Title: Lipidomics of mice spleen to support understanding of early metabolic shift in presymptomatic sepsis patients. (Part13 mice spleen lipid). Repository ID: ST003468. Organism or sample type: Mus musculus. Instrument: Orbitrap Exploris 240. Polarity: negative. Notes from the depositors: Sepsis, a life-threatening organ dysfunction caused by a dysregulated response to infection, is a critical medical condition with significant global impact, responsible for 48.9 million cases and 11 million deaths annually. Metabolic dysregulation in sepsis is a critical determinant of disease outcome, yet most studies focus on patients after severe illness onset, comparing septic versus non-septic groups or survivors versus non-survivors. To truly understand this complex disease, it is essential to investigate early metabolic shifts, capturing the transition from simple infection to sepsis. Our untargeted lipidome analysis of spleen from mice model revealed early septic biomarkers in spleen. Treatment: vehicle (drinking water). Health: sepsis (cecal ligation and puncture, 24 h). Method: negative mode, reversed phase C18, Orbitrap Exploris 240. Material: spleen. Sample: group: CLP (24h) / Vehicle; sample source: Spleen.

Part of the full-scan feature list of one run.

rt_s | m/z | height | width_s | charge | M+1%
197 | 693.034 | 6.4e5 | 3 | 1 | 50
197 | 668.032 | 5.8e5 | 3 | 1 | 43
197 | 607.137 | 4.9e5 | 3 | 1 | 44
197 | 720.010 | 4.1e5 | 4 | 1 | 45
197 | 683.006 | 3.6e5 | 4 | 1 | 57
197 | 1124.188 | 3.1e5 | 3 | 1 | 112
197 | 623.109 | 2.8e5 | 5 | - | -
197 | 730.039 | 2.7e5 | 5 | 1 | 56
197 | 658.004 | 2.3e5 | 4 | 1 | 56
197 | 678.061 | 2.3e5 | 3 | - | -
197 | 748.044 | 2.0e5 | 5 | 1 | 64
197 | 624.109 | 2.0e5 | 3 | - | -
197 | 625.104 | 1.9e5 | 5 | 1 | 55
197 | 679.062 | 1.7e5 | 3 | - | -
197 | 695.110 | 1.6e5 | 3 | - | -
197 | 491.090 | 1.5e5 | 4 | - | -
197 | 694.109 | 1.4e5 | 3 | - | -
197 | 618.057 | 1.3e5 | 3 | - | -
197 | 850.056 | 1.2e5 | 5 | - | -
197 | 606.140 | 1.1e5 | 5 | - | -
197 | 829.132 | 1.1e5 | 3 | - | -
197 | 709.019 | 1.0e5 | 3 | - | -
197 | 341.049 | 2.5e5 | 30 | - | -
197 | 745.048 | 1.4e5 | 11 | - | -
197 | 848.059 | 1.2e5 | 3 | - | -
197 | 880.263 | 1.1e5 | 4 | - | -
198 | 736.016 | 2.8e5 | 5 | - | -
198 | 746.046 | 2.2e5 | 5 | - | -
198 | 735.018 | 1.4e5 | 8 | - | -
199 | 494.106 | 1.3e5 | 30 | - | -
199 | 221.842 | 3.9e5 | 31 | - | -
200 | 219.845 | 6.2e5 | 30 | - | -
200 | 210.950 | 5.2e5 | 32 | - | -
200 | 731.066 | 1.8e5 | 3 | 1 | 53
200 | 217.866 | 1.7e5 | 31 | - | -
200 | 468.106 | 1.3e5 | 3 | - | -
200 | 470.103 | 1.2e5 | 3 | - | -
201 | 935.108 | 1.1e5 | 4 | 1 | 80
201 | 717.105 | 2.2e5 | 4 | 1 | 62
201 | 785.092 | 2.2e5 | 4 | 1 | 71
201 | 299.002 | 2.0e5 | 31 | - | -
201 | 797.961 | 1.9e5 | 3 | 1 | 50
201 | 805.992 | 1.4e5 | 3 | 1 | 61
201 | 671.099 | 1.4e5 | 4 | - | -
201 | 204.974 | 1.1e5 | 29 | - | -
201 | 672.099 | 1.0e5 | 3 | - | -
202 | 787.067 | 1.8e5 | 3 | 1 | 73
202 | 795.963 | 1.5e5 | 3 | 1 | 75
202 | 263.889 | 1.1e5 | 30 | - | -
203 | 492.109 | 1.4e5 | 30 | 1 | 25
205 | 640.036 | 1.8e5 | 4 | 1 | 59
206 | 621.111 | 5.8e5 | 4 | 1 | 46
206 | 630.007 | 2.5e5 | 5 | 1 | 58
207 | 734.017 | 3.3e5 | 3 | - | -
207 | 581.139 | 1.2e5 | 5 | - | -
207 | 242.898 | 1.0e5 | 25 | - | -
207 | 754.070 | 1.3e5 | 5 | - | -
207 | 703.024 | 1.2e5 | 3 | - | -
207 | 297.047 | 9.9e4 | 5 | - | -
208 | 657.138 | 7.4e5 | 4 | 1 | 58
208 | 567.088 | 7.4e5 | 3 | 1 | 50
208 | 759.003 | 5.7e5 | 4 | 1 | 73
208 | 1276.184 | 4.3e5 | 3 | 1 | 117
208 | 203.087 | 4.0e5 | 4 | - | -
208 | 769.032 | 3.5e5 | 4 | 1 | 67
208 | 593.121 | 2.7e5 | 4 | 1 | 55
208 | 589.070 | 2.3e5 | 3 | 1 | 54
208 | 670.115 | 1.9e5 | 3 | - | -
208 | 203.074 | 1.9e5 | 3 | - | -
208 | 699.107 | 1.8e5 | 5 | 1 | 60
208 | 773.971 | 1.8e5 | 4 | 1 | 38
208 | 639.127 | 1.7e5 | 3 | 1 | 34
208 | 796.009 | 1.6e5 | 4 | 1 | 72
208 | 701.027 | 1.6e5 | 3 | - | -
208 | 814.013 | 1.4e5 | 3 | 1 | 58
208 | 957.261 | 1.3e5 | 4 | 1 | 77
208 | 683.133 | 1.3e5 | 3 | - | -
208 | 201.071 | 1.3e5 | 3 | - | -
208 | 702.023 | 1.2e5 | 3 | - | -
208 | 956.259 | 1.2e5 | 5 | - | -
208 | 770.108 | 1.2e5 | 3 | - | -
208 | 252.997 | 1.1e5 | 31 | - | -
208 | 777.082 | 1.1e5 | 3 | - | -
208 | 684.135 | 1.0e5 | 5 | - | -
209 | 795.087 | 2.3e5 | 3 | 1 | 47
209 | 763.000 | 1.5e5 | 3 | - | -
209 | 365.884 | 1.3e5 | 16 | - | -
209 | 771.110 | 1.3e5 | 4 | 1 | 71
209 | 755.071 | 1.1e5 | 6 | - | -
211 | 221.889 | 1.1e5 | 28 | - | -
212 | 741.063 | 3.9e5 | 4 | 1 | 66
212 | 671.099 | 3.8e5 | 3 | 1 | 49
212 | 759.987 | 3.3e5 | 3 | 1 | 62
212 | 785.092 | 2.8e5 | 4 | 1 | 71
212 | 707.076 | 2.6e5 | 3 | 1 | 62
212 | 795.964 | 1.6e5 | 3 | 1 | 66
213 | 205.840 | 3.6e5 | 30 | - | -
214 | 261.892 | 1.5e5 | 27 | - | -
215 | 689.974 | 2.3e5 | 4 | 1 | 48
215 | 257.819 | 1.7e5 | 26 | - | -
